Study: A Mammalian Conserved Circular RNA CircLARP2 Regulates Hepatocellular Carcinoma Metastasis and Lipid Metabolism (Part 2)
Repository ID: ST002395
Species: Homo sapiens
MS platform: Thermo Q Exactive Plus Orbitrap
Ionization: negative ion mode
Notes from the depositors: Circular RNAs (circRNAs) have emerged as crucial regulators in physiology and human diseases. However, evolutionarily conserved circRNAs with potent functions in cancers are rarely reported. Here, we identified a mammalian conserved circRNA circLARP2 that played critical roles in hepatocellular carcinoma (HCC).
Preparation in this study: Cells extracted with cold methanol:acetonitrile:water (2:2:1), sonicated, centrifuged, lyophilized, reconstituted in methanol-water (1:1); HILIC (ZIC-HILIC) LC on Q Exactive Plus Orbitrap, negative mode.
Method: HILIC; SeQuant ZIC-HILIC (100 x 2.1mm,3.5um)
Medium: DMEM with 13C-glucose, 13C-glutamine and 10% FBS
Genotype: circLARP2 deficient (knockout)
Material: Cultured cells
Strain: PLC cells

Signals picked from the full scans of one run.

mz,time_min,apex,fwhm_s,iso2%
797.615,9.01,1.9e5,5,-
798.619,9.01,1.6e5,5,-
793.602,9.05,3.2e5,5,59
801.628,9.05,1.8e5,5,-
741.518,9.06,8.6e5,3,31
751.552,9.06,4.0e5,3,83
749.546,9.06,3.5e5,3,-
750.548,9.06,3.1e5,2,-
748.542,9.06,2.7e5,3,-
747.540,9.06,2.3e5,2,-
746.536,9.06,1.6e5,2,-
755.567,9.06,1.6e5,2,26
776.544,9.07,5.4e5,7,-
745.532,9.07,1.4e5,3,-
772.528,9.09,5.6e5,3,-
802.561,9.09,5.3e5,3,-
749.522,9.09,4.5e5,3,-
815.604,9.09,3.8e5,2,83
813.598,9.09,3.2e5,2,-
806.574,9.09,3.1e5,3,-
831.586,9.09,2.5e5,3,28
812.594,9.09,2.5e5,2,-
759.557,9.09,2.4e5,3,86
775.537,9.09,2.4e5,3,-
757.549,9.09,2.1e5,3,-
811.591,9.09,2.0e5,2,-
828.576,9.09,1.8e5,3,31
819.617,9.09,1.7e5,2,-
810.588,9.09,1.5e5,2,-
755.593,9.12,4.3e5,3,-
757.599,9.13,5.2e5,3,88
761.613,9.13,2.8e5,3,51
753.586,9.13,2.4e5,3,-
568.495,9.13,1.5e5,3,-
719.525,9.14,2.8e5,7,-
722.536,9.14,2.1e5,3,-
727.552,9.15,3.1e5,7,-
691.502,9.15,6.0e5,3,33
701.536,9.15,4.5e5,3,85
699.529,9.15,4.1e5,3,-
700.533,9.15,3.5e5,3,-
698.526,9.15,3.4e5,3,-
726.549,9.15,3.3e5,7,-
724.542,9.15,3.1e5,3,-
725.545,9.15,3.0e5,3,-
729.559,9.15,2.9e5,7,61
728.555,9.15,2.7e5,6,-
697.523,9.15,2.5e5,3,-
696.520,9.15,2.4e5,3,-
705.549,9.15,2.2e5,3,63
836.580,9.15,1.9e5,2,17
723.539,9.15,1.9e5,3,-
694.512,9.15,1.7e5,3,-
695.516,9.15,1.6e5,3,-
711.570,9.15,1.4e5,3,73
709.563,9.15,1.4e5,3,-
810.565,9.16,5.3e5,2,13
831.587,9.18,4.4e5,2,29
828.577,9.18,3.9e5,3,33
843.626,9.18,2.2e5,2,62
838.611,9.18,1.5e5,3,-
839.615,9.18,2.6e5,2,110
837.610,9.18,1.4e5,2,-
857.603,9.18,1.3e5,3,-
802.561,9.19,2.1e5,4,-
112.986,9.20,8.3e5,5,-
116.928,9.20,5.9e5,6,-
116.921,9.20,4.5e5,7,-
118.030,9.20,1.9e5,7,-
131.944,9.20,1.6e5,5,-
808.512,9.20,1.5e5,3,31
121.029,9.20,1.4e5,6,-
134.895,9.20,2.2e5,2,-
786.566,9.22,2.3e5,2,-
790.538,9.22,4.6e5,3,33
765.528,9.22,3.5e5,3,95
838.598,9.22,1.7e5,2,-
793.546,9.22,1.6e5,2,43
760.551,9.23,6.9e5,2,14
819.586,9.23,2.2e5,4,40
774.547,9.23,1.5e5,3,-
816.574,9.24,1.4e5,4,-
803.604,9.25,3.1e5,4,84
799.591,9.25,2.0e5,3,-
798.588,9.25,1.5e5,3,-
801.598,9.26,3.1e5,3,-
800.594,9.26,2.2e5,3,-
735.557,9.28,7.3e5,3,75
733.550,9.28,6.2e5,3,-
793.572,9.28,4.9e5,3,-
790.562,9.28,4.5e5,3,-
822.439,9.28,3.8e5,3,22
731.543,9.28,3.7e5,3,-
739.570,9.28,2.6e5,3,29
802.601,9.28,2.3e5,4,-
729.536,9.28,1.7e5,3,-
730.540,9.28,1.7e5,3,-
807.618,9.28,1.5e5,3,72
134.895,9.29,1.8e5,2,-
786.566,9.30,5.4e5,2,-
752.522,9.30,4.1e5,2,26
790.503,9.30,2.5e5,3,12
393.374,9.30,1.7e5,2,-
755.534,9.30,1.6e5,2,44
812.582,9.30,1.6e5,6,-
131.944,9.31,1.7e5,3,-
788.580,9.31,2.3e5,2,-
762.566,9.33,7.7e5,3,14
765.576,9.33,3.4e5,3,21
775.610,9.33,2.6e5,3,83
773.603,9.33,2.4e5,3,-
800.572,9.33,1.6e5,3,-
772.599,9.33,1.4e5,3,-
771.596,9.33,1.4e5,3,-
779.623,9.33,1.4e5,3,74
371.371,9.34,2.0e5,3,-
804.586,9.34,1.8e5,2,-
373.378,9.34,1.6e5,2,-
381.405,9.34,1.3e5,2,-
795.556,9.34,2.9e5,3,31
802.579,9.34,1.8e5,3,-
803.582,9.34,1.7e5,3,-
805.589,9.34,1.5e5,3,-
801.574,9.34,1.4e5,3,-
749.582,9.35,5.0e5,2,20
118.030,9.35,2.0e5,5,-
102.932,9.36,3.2e5,10,-
680.524,9.36,1.4e5,3,-
134.895,9.36,1.4e5,2,-
728.523,9.36,3.9e5,3,29
675.508,9.36,3.0e5,3,19
731.534,9.36,2.7e5,3,-
682.531,9.36,2.1e5,3,-
685.541,9.36,1.9e5,3,78
812.581,9.36,1.9e5,2,-
684.538,9.36,1.7e5,3,-
683.535,9.36,1.6e5,3,-
814.596,9.36,1.4e5,3,-
705.517,9.38,1.6e5,3,40
702.506,9.38,3.0e5,3,27
788.582,9.39,3.2e5,3,13
791.593,9.39,2.3e5,2,18
596.557,9.39,8.8e5,3,-
588.531,9.39,7.0e5,3,-
598.564,9.39,4.4e5,3,-
602.578,9.39,3.6e5,3,-
600.571,9.39,3.5e5,3,-
604.584,9.39,3.4e5,3,-
606.591,9.39,2.6e5,3,-
572.482,9.39,2.4e5,3,24
536.505,9.39,1.8e5,3,14
608.598,9.39,1.7e5,2,40
586.524,9.40,3.2e5,3,-
603.581,9.40,2.5e5,3,-
854.593,9.41,3.3e5,2,33
608.526,9.41,2.2e5,2,31
857.603,9.41,2.2e5,2,58
724.529,9.41,4.7e5,3,-
181.054,9.41,4.6e5,11,-
774.543,9.41,3.2e5,3,27
736.529,9.42,3.0e5,3,12
131.944,9.42,1.9e5,7,-
159.975,9.42,1.7e5,10,-
121.029,9.42,1.4e5,10,-
217.952,9.42,1.4e5,9,-
701.523,9.42,2.5e5,2,12
766.539,9.42,2.4e5,4,-
761.578,9.42,1.9e5,5,-
118.030,9.42,1.7e5,2,-
759.566,9.42,1.5e5,2,-
766.501,9.42,1.5e5,2,-
751.539,9.43,4.3e5,2,23
843.636,9.43,2.5e5,2,98
740.523,9.43,1.4e5,3,-
830.593,9.44,7.9e5,2,43
847.649,9.44,1.8e5,3,62
841.630,9.44,1.7e5,3,-
842.633,9.44,1.7e5,2,-
792.555,9.50,3.1e5,2,31
724.529,9.50,4.4e5,2,20
736.529,9.50,2.7e5,2,14
804.577,9.52,6.0e5,6,23
807.587,9.52,5.2e5,6,31
817.620,9.52,4.1e5,7,86
815.614,9.52,3.4e5,7,-
814.610,9.52,2.7e5,7,-
821.634,9.52,2.2e5,7,47
813.607,9.52,1.9e5,7,-
812.604,9.52,1.7e5,7,-
771.556,9.53,3.8e5,3,39
779.585,9.53,2.9e5,3,-
780.588,9.53,2.7e5,3,-
781.591,9.53,2.5e5,3,70
776.577,9.53,2.3e5,4,-
866.465,9.53,1.7e5,2,39
778.582,9.54,2.6e5,3,-
777.580,9.54,2.0e5,3,-
774.541,9.54,3.7e5,2,-
833.603,9.55,3.9e5,3,53
830.593,9.55,3.6e5,3,44
834.528,9.55,1.7e5,3,30
843.636,9.55,1.5e5,3,-
844.639,9.55,1.3e5,2,-
845.642,9.55,1.7e5,3,66
810.527,9.58,1.5e5,3,30
749.563,9.58,1.8e5,4,-
838.595,9.59,1.6e5,2,-
842.465,9.60,4.8e5,2,38
755.585,9.60,4.2e5,3,100
754.581,9.60,3.5e5,3,-
750.543,9.60,3.3e5,2,13
845.475,9.60,3.3e5,2,41
759.597,9.60,3.0e5,4,-
753.580,9.60,2.8e5,3,-
752.576,9.60,2.6e5,3,-
761.606,9.60,1.4e5,4,-
134.894,9.60,9.4e5,4,-
136.891,9.60,3.1e5,3,-
686.513,9.60,1.9e5,3,15
729.568,9.62,7.9e5,4,89
728.565,9.62,7.0e5,3,-
727.561,9.62,6.7e5,4,-
726.558,9.62,5.8e5,4,-
725.555,9.62,4.5e5,3,-
733.581,9.62,4.3e5,4,47
724.552,9.62,4.0e5,3,-
723.547,9.62,2.5e5,4,-
739.602,9.62,1.5e5,4,86
816.449,9.63,4.1e5,3,-
819.459,9.63,1.8e5,3,-
818.591,9.64,1.7e5,3,32
821.601,9.64,1.7e5,3,29
775.598,9.64,5.1e5,2,27
724.528,9.65,2.9e5,2,-
784.511,9.65,1.7e5,4,29
116.921,9.66,4.6e5,9,-
518.385,9.66,1.8e5,2,-
814.597,9.67,8.4e5,3,22
817.608,9.67,1.8e5,3,-
882.585,9.67,1.5e5,2,33
792.555,9.68,6.2e5,3,33
584.526,9.68,2.3e5,2,11
799.618,9.70,1.9e5,3,-
800.622,9.70,1.8e5,3,-
798.615,9.70,1.6e5,3,-
802.628,9.70,1.4e5,3,-
856.569,9.70,2.7e5,3,-
776.560,9.70,2.3e5,3,22
801.625,9.70,1.7e5,3,-
762.562,9.72,1.8e5,3,-
753.554,9.73,7.9e5,3,44
821.602,9.73,3.9e5,3,48
818.592,9.73,3.3e5,3,40
829.628,9.73,2.1e5,3,-
830.631,9.73,1.8e5,3,-
763.591,9.73,1.8e5,3,-
828.625,9.73,1.6e5,3,-
827.621,9.73,1.4e5,3,-
831.635,9.73,2.2e5,3,88
765.596,9.73,2.2e5,3,76
761.580,9.73,1.5e5,3,-
818.532,9.74,3.1e5,3,21
768.555,9.75,2.2e5,5,41
248.960,9.76,2.3e5,3,-
180.973,9.77,1.5e5,3,-
816.613,9.78,6.1e5,3,21
819.624,9.78,3.5e5,3,32
800.630,9.80,2.8e5,4,-
807.654,9.80,3.5e5,4,49
799.627,9.80,3.0e5,4,-
858.584,9.80,2.5e5,4,20
861.594,9.80,1.4e5,4,35
793.607,9.81,9.1e5,3,26
803.641,9.81,6.0e5,4,86
801.634,9.81,4.7e5,4,-
798.624,9.81,1.6e5,4,-
797.620,9.81,1.4e5,4,-
729.554,9.82,4.7e5,4,35
764.582,9.82,1.8e5,3,-
117.919,9.84,1.4e5,6,-
709.559,9.85,2.8e5,4,-
703.539,9.85,9.4e5,4,26
713.572,9.85,4.9e5,4,81
134.894,9.85,4.3e5,2,-
711.566,9.85,4.1e5,3,-
710.562,9.85,3.7e5,3,-
712.569,9.85,3.6e5,4,-
800.454,9.85,3.0e5,2,23
717.586,9.85,2.5e5,4,52
121.029,9.85,1.8e5,15,-
794.532,9.85,1.6e5,7,-
794.571,9.85,2.2e5,3,31
708.555,9.85,2.1e5,4,-
136.891,9.85,1.4e5,1,-
771.527,9.86,1.6e5,4,-
131.944,9.86,4.2e5,7,-
116.921,9.87,8.0e5,8,-
128.950,9.87,1.5e5,6,-
156.981,9.87,1.5e5,7,-
768.516,9.87,7.3e5,3,22
730.537,9.87,2.3e5,3,-
102.932,9.88,7.1e5,6,-
836.504,9.88,2.6e5,3,16
117.928,9.88,1.4e5,5,-
159.975,9.88,3.3e5,7,-
132.868,9.88,1.9e5,9,-
198.931,9.88,1.9e5,3,-
248.960,9.89,9.2e5,3,-
180.973,9.89,4.7e5,3,-
776.560,9.89,1.8e5,2,23
395.389,9.89,5.6e5,3,20
316.948,9.89,5.2e5,3,-
384.935,9.89,2.1e5,3,-
610.541,9.91,4.7e5,3,25
863.640,9.91,4.5e5,3,-
860.630,9.91,2.9e5,3,-
768.555,9.91,2.0e5,3,-
865.647,9.91,1.8e5,3,-
858.623,9.92,4.8e5,3,-
861.633,9.92,4.1e5,3,-
864.643,9.92,2.1e5,3,-
832.608,9.96,9.3e5,4,50
835.618,9.96,8.3e5,4,60
845.651,9.96,6.2e5,4,107
844.648,9.96,5.2e5,4,-
849.664,9.96,4.8e5,4,59
843.645,9.96,4.3e5,4,-
842.641,9.96,3.9e5,4,-
841.638,9.96,2.4e5,4,-
840.635,9.96,2.4e5,4,-
900.596,10.00,1.5e5,3,-
903.606,10.00,1.4e5,4,70
118.030,10.04,2.8e5,7,-
266.919,10.04,1.8e5,4,-
470.881,10.04,1.6e5,3,-
520.910,10.04,7.4e5,3,6
198.931,10.04,7.2e5,4,-
238.932,10.04,3.3e5,4,-
306.919,10.04,3.1e5,4,-
334.906,10.04,2.9e5,3,-
102.957,10.04,2.5e5,4,-
402.894,10.04,2.5e5,4,-
129.976,10.04,1.9e5,4,-
132.942,10.04,1.9e5,8,-
120.066,10.04,1.8e5,37,-
148.061,10.05,5.5e5,23,-
588.898,10.05,5.1e5,3,4
656.885,10.05,2.5e5,2,-
442.894,10.05,1.7e5,3,-
374.906,10.05,1.6e5,3,-
160.892,10.05,1.5e5,5,-
132.868,10.06,3.4e5,6,-
217.952,10.07,2.6e5,27,-
173.962,10.07,2.0e5,19,-
855.660,10.07,5.2e5,3,41
829.645,10.07,2.5e5,3,-
923.648,10.07,2.2e5,3,39
245.983,10.07,1.9e5,19,-
859.673,10.07,1.7e5,3,60
692.546,10.07,1.4e5,3,58
689.536,10.07,1.4e5,3,55
668.547,10.09,1.8e5,4,49
665.536,10.10,1.6e5,3,-
714.544,10.11,2.3e5,3,25
753.587,10.11,1.5e5,3,-
812.543,10.12,7.4e5,3,36
747.565,10.12,7.4e5,3,49
756.595,10.12,4.2e5,3,-
759.605,10.12,4.1e5,2,62
757.599,10.12,3.8e5,3,-
754.589,10.12,3.4e5,2,-
758.602,10.12,3.4e5,3,-
880.530,10.12,3.2e5,3,25
755.592,10.12,3.0e5,2,-
639.521,10.12,2.7e5,3,23
642.531,10.12,2.7e5,3,-
652.564,10.12,1.9e5,3,-
752.584,10.12,1.8e5,3,-
654.571,10.12,1.8e5,3,-
651.561,10.12,1.6e5,3,-
653.568,10.12,1.5e5,2,-
763.619,10.12,1.5e5,3,60
128.950,10.13,2.9e5,13,-
948.517,10.13,1.7e5,4,-
650.557,10.13,1.6e5,3,-
129.976,10.15,1.3e5,4,-
132.868,10.17,3.3e5,4,-
803.629,10.17,2.1e5,3,38
609.557,10.20,3.2e5,3,-
819.623,10.20,2.1e5,3,-
884.600,10.21,4.9e5,3,22
132.868,10.21,3.4e5,2,-
952.587,10.21,2.2e5,3,-
281.248,10.21,1.4e5,7,-
695.503,10.21,1.4e5,3,18
239.096,10.23,1.7e5,5,-
128.950,10.23,3.4e5,2,-
117.919,10.24,3.7e5,15,-
132.942,10.27,3.2e5,6,-
159.975,10.27,7.5e5,28,-
